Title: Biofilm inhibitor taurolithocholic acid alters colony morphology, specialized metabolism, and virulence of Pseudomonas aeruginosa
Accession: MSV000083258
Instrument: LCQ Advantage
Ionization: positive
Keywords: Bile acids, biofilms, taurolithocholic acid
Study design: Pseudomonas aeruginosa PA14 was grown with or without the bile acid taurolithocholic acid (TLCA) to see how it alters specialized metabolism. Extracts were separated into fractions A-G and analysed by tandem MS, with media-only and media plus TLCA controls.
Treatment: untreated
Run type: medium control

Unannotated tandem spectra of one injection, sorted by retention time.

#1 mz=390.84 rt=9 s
+++ > 25 %: [149.02 166.86 260.56 278.54]
++ 5–25 %: [112.56 165.99]

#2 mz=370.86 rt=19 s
+++ > 25 %: [354.90]
++ 5–25 %: [127.58 146.76 258.65 285.02 354.28]

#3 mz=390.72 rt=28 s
+++ > 25 %: [149.12 278.75]
++ 5–25 %: [166.76]
+ ≤ 5 %: [112.76]

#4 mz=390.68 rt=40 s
+++ > 25 %: [149.07 166.60 260.45]
++ 5–25 %: [278.52]

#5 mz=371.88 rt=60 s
+++ > 25 %: [354.79 355.92]
++ 5–25 %: [128.85 258.89 269.26 366.25]
+ ≤ 5 %: [239.08 354.09]

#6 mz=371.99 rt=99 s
+++ > 25 %: [354.79 355.80]
++ 5–25 %: [110.66 146.77 258.71 284.51 285.75]

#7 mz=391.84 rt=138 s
+++ > 25 %: [149.03 166.75 278.76]
++ 5–25 %: [259.92 260.61]

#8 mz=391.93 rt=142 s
+++ > 25 %: [149.01 166.74 278.74]
++ 5–25 %: [260.37]
+ ≤ 5 %: [112.62 279.77]

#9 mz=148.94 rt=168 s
+++ > 25 %: [116.65 134.51]
++ 5–25 %: [106.91 120.72 129.91]

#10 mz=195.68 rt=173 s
+++ > 25 %: [162.81 163.71 181.48]
++ 5–25 %: [177.05 179.50 180.56 195.55]
+ ≤ 5 %: [149.22 178.70]

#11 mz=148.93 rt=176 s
+++ > 25 %: [116.58]
++ 5–25 %: [130.93 133.96 134.74]
+ ≤ 5 %: [107.31]

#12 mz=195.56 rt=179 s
+++ > 25 %: [162.75 163.69 180.50 181.65]
++ 5–25 %: [111.00 161.97 166.59 168.87 176.92 179.89]
